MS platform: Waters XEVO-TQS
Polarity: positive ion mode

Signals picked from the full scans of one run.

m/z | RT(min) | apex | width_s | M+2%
177.099 | 3.21 | 2.8e6 | 82 | -
100.573 | 3.21 | 2.5e6 | 24 | -
102.110 | 3.21 | 2.5e6 | 22 | -
251.955 | 3.21 | 1.9e6 | 20 | -
296.393 | 3.21 | 1.7e6 | 12 | -
126.125 | 3.25 | 6.2e6 | 16 | -
153.149 | 3.25 | 4.8e6 | 27 | -
170.695 | 3.25 | 4.2e6 | 90 | -
221.027 | 3.25 | 3.9e6 | 94 | -
194.453 | 3.25 | 3.4e6 | 35 | -
126.445 | 3.25 | 3.2e6 | 10 | -
151.292 | 3.25 | 3.1e6 | 14 | -
292.744 | 3.25 | 2.6e6 | 57 | -
128.174 | 3.28 | 9.0e6 | 14 | -
128.302 | 3.28 | 6.1e6 | 35 | -
128.494 | 3.28 | 4.1e6 | 57 | -
153.982 | 3.28 | 2.8e6 | 12 | -
56.063 | 3.28 | 2.3e6 | 22 | -
101.982 | 3.28 | 2.1e6 | 20 | -
179.084 | 3.28 | 1.9e6 | 16 | -
84.690 | 3.31 | 3.5e6 | 22 | -
194.773 | 3.31 | 2.9e6 | 41 | -
195.413 | 3.31 | 2.6e6 | 16 | -
216.929 | 3.31 | 2.0e6 | 45 | -
128.046 | 3.35 | 7.3e6 | 14 | -
84.818 | 3.35 | 5.2e6 | 16 | -
84.946 | 3.35 | 4.8e6 | 12 | -
127.598 | 3.35 | 3.8e6 | 35 | -
84.626 | 3.35 | 3.7e6 | 35 | -
114.277 | 3.35 | 3.5e6 | 112 | -
222.820 | 3.35 | 2.3e6 | 41 | -
82.897 | 3.35 | 2.0e6 | 24 | -
127.726 | 3.38 | 5.4e6 | 51 | -
238.957 | 3.38 | 2.5e6 | 18 | -
238.829 | 3.38 | 2.3e6 | 20 | -
69.960 | 3.38 | 2.1e6 | 18 | -
69.704 | 3.38 | 2.0e6 | 20 | -
233.642 | 3.38 | 1.8e6 | 12 | -
121.770 | 3.42 | 3.4e6 | 20 | -
122.026 | 3.42 | 3.4e6 | 69 | -
177.035 | 3.42 | 2.9e6 | 16 | -
130.031 | 3.42 | 2.8e6 | 12 | -
129.967 | 3.42 | 2.6e6 | 24 | -
154.878 | 3.42 | 2.5e6 | 22 | -
121.834 | 3.42 | 2.4e6 | 37 | -
149.563 | 3.42 | 2.4e6 | 47 | -
293.384 | 3.42 | 2.4e6 | 35 | -
102.238 | 3.42 | 2.2e6 | 39 | -
176.779 | 3.42 | 2.1e6 | 33 | -
161.410 | 3.42 | 1.9e6 | 8 | -
112.804 | 3.45 | 4.0e6 | 59 | -
88.341 | 3.45 | 2.7e6 | 71 | -
222.692 | 3.45 | 2.7e6 | 55 | -
98.075 | 3.45 | 2.2e6 | 14 | -
296.265 | 3.45 | 2.0e6 | 20 | -
199.255 | 3.45 | 1.8e6 | 14 | -
138.997 | 3.48 | 2.1e6 | 18 | -
193.684 | 3.48 | 2.0e6 | 27 | -
87.764 | 3.52 | 3.1e6 | 186 | -
181.774 | 3.52 | 3.1e6 | 37 | -
149.243 | 3.52 | 2.9e6 | 57 | -
98.203 | 3.52 | 2.2e6 | 18 | -
148.538 | 3.52 | 1.7e6 | 16 | -
111.908 | 3.55 | 6.3e6 | 22 | -
128.238 | 3.55 | 6.1e6 | 18 | -
112.612 | 3.55 | 3.5e6 | 27 | -
223.140 | 3.55 | 3.2e6 | 12 | -
234.090 | 3.55 | 2.2e6 | 16 | -
87.188 | 3.59 | 9.6e6 | 12 | -
87.252 | 3.59 | 8.4e6 | 16 | -
87.124 | 3.59 | 6.8e6 | 14 | -
224.165 | 3.59 | 4.3e6 | 39 | -
224.421 | 3.59 | 3.5e6 | 55 | -
85.267 | 3.59 | 3.0e6 | 20 | -
224.357 | 3.59 | 2.7e6 | 39 | -
129.263 | 3.59 | 2.4e6 | 63 | -
217.313 | 3.59 | 2.3e6 | 8 | -
87.508 | 3.59 | 2.3e6 | 10 | -
111.780 | 3.62 | 5.6e6 | 22 | -
128.430 | 3.62 | 5.5e6 | 16 | -
111.652 | 3.62 | 4.9e6 | 12 | -
111.460 | 3.62 | 4.8e6 | 12 | -
127.662 | 3.62 | 4.7e6 | 33 | -
111.716 | 3.62 | 4.4e6 | 22 | -
111.524 | 3.62 | 2.9e6 | 22 | -
236.267 | 3.62 | 2.7e6 | 39 | -
97.691 | 3.62 | 1.9e6 | 31 | -
112.036 | 3.65 | 5.9e6 | 29 | -
111.972 | 3.65 | 5.7e6 | 27 | -
111.331 | 3.65 | 5.6e6 | 24 | -
111.396 | 3.65 | 5.5e6 | 12 | -
111.844 | 3.65 | 4.9e6 | 29 | -
112.997 | 3.65 | 4.9e6 | 39 | -
112.356 | 3.65 | 4.1e6 | 31 | -
128.750 | 3.65 | 4.1e6 | 104 | -
111.588 | 3.65 | 3.4e6 | 18 | -
69.320 | 3.65 | 3.3e6 | 16 | -
118.376 | 3.65 | 3.3e6 | 45 | -
293.064 | 3.65 | 3.0e6 | 33 | -
100.637 | 3.65 | 2.9e6 | 43 | -
112.548 | 3.65 | 2.1e6 | 24 | -
111.139 | 3.69 | 1.5e7 | 8 | -
110.883 | 3.69 | 1.4e7 | 8 | -
110.755 | 3.69 | 1.4e7 | 14 | -
110.819 | 3.69 | 1.3e7 | 18 | -
110.691 | 3.69 | 1.2e7 | 14 | -
110.947 | 3.69 | 1.1e7 | 16 | -
110.627 | 3.69 | 1.1e7 | 14 | -
111.075 | 3.69 | 1.1e7 | 10 | -
111.203 | 3.69 | 1.0e7 | 18 | -
126.189 | 3.69 | 8.9e6 | 18 | -
126.061 | 3.69 | 7.6e6 | 14 | -
125.933 | 3.69 | 6.0e6 | 47 | -
125.676 | 3.69 | 4.2e6 | 27 | -
292.936 | 3.69 | 4.0e6 | 69 | -
217.249 | 3.69 | 4.0e6 | 41 | -
148.859 | 3.69 | 3.3e6 | 96 | -
221.219 | 3.69 | 3.3e6 | 114 | -
87.572 | 3.69 | 3.2e6 | 63 | -
109.859 | 3.69 | 2.8e6 | 12 | -
293.256 | 3.69 | 2.7e6 | 88 | -
145.657 | 3.69 | 2.4e6 | 22 | -
233.770 | 3.69 | 2.3e6 | 18 | -
178.636 | 3.69 | 2.2e6 | 24 | -
233.962 | 3.69 | 2.0e6 | 20 | -
139.125 | 3.72 | 3.1e6 | 20 | -
139.253 | 3.72 | 2.6e6 | 12 | -
110.115 | 3.72 | 2.4e6 | 12 | -
199.127 | 3.72 | 2.2e6 | 14 | -
152.060 | 3.72 | 2.1e6 | 16 | -
100.957 | 3.76 | 2.9e6 | 96 | -
177.035 | 3.76 | 2.6e6 | 33 | -
221.155 | 3.76 | 2.6e6 | 39 | -
122.218 | 3.76 | 2.4e6 | 35 | -
56.127 | 3.76 | 2.2e6 | 14 | -
176.715 | 3.76 | 2.2e6 | 18 | -
216.801 | 3.76 | 1.8e6 | 16 | -
110.563 | 3.79 | 7.6e6 | 33 | -
118.248 | 3.79 | 3.5e6 | 147 | -
178.700 | 3.79 | 3.2e6 | 18 | -
100.701 | 3.79 | 2.9e6 | 82 | -
150.716 | 3.79 | 2.3e6 | 33 | -
236.395 | 3.79 | 2.0e6 | 22 | -
84.882 | 3.82 | 4.3e6 | 57 | -
84.690 | 3.82 | 3.8e6 | 20 | -
118.312 | 3.82 | 3.4e6 | 126 | -
84.754 | 3.82 | 3.3e6 | 20 | -
233.514 | 3.82 | 2.6e6 | 24 | -
134.322 | 3.82 | 2.5e6 | 41 | -
121.770 | 3.82 | 1.7e6 | 12 | -
130.543 | 3.86 | 4.5e6 | 18 | -
130.159 | 3.86 | 2.9e6 | 14 | -
194.581 | 3.86 | 2.6e6 | 14 | -
217.185 | 3.86 | 2.6e6 | 22 | -
121.962 | 3.86 | 2.4e6 | 33 | -
98.075 | 3.89 | 3.1e6 | 27 | -
198.935 | 3.89 | 2.2e6 | 16 | -
149.563 | 3.89 | 2.0e6 | 16 | -
131.056 | 3.93 | 1.5e7 | 18 | -
130.928 | 3.93 | 1.2e7 | 16 | -
128.238 | 3.93 | 6.3e6 | 14 | -
223.012 | 3.93 | 3.5e6 | 8 | -
161.282 | 3.93 | 3.1e6 | 24 | -
55.743 | 3.93 | 1.8e6 | 14 | -
233.642 | 3.93 | 1.7e6 | 16 | -
223.140 | 3.96 | 4.1e6 | 20 | -
194.645 | 3.96 | 3.2e6 | 27 | -
222.948 | 3.96 | 3.1e6 | 51 | -
194.709 | 3.96 | 2.5e6 | 16 | -
238.829 | 3.96 | 2.5e6 | 16 | -
156.095 | 3.96 | 2.1e6 | 18 | -
149.243 | 3.96 | 2.0e6 | 35 | -
293.320 | 3.96 | 1.8e6 | 12 | -
87.700 | 3.99 | 4.0e6 | 57 | -
222.884 | 3.99 | 2.9e6 | 108 | -
178.572 | 3.99 | 2.9e6 | 27 | -
133.617 | 3.99 | 2.7e6 | 37 | -
220.707 | 3.99 | 2.6e6 | 55 | -
101.341 | 3.99 | 2.3e6 | 57 | -
177.291 | 3.99 | 2.2e6 | 14 | -
222.628 | 3.99 | 2.2e6 | 35 | -
180.173 | 3.99 | 2.1e6 | 24 | -
55.807 | 3.99 | 1.8e6 | 24 | -
155.839 | 3.99 | 1.8e6 | 16 | -
111.075 | 4.03 | 1.3e7 | 8 | -
110.947 | 4.03 | 1.3e7 | 10 | -
111.203 | 4.03 | 1.3e7 | 8 | -
111.267 | 4.03 | 1.3e7 | 12 | -
111.011 | 4.03 | 1.3e7 | 10 | -
111.139 | 4.03 | 1.2e7 | 8 | -
111.331 | 4.03 | 1.2e7 | 16 | -
111.716 | 4.03 | 1.2e7 | 6 | -
110.819 | 4.03 | 9.7e6 | 10 | -
111.844 | 4.03 | 9.0e6 | 8 | -
111.908 | 4.03 | 8.7e6 | 8 | -
112.228 | 4.03 | 8.6e6 | 24 | -
111.972 | 4.03 | 8.2e6 | 8 | -
111.780 | 4.03 | 8.0e6 | 10 | -
112.036 | 4.03 | 7.9e6 | 12 | -
112.164 | 4.03 | 6.0e6 | 33 | -
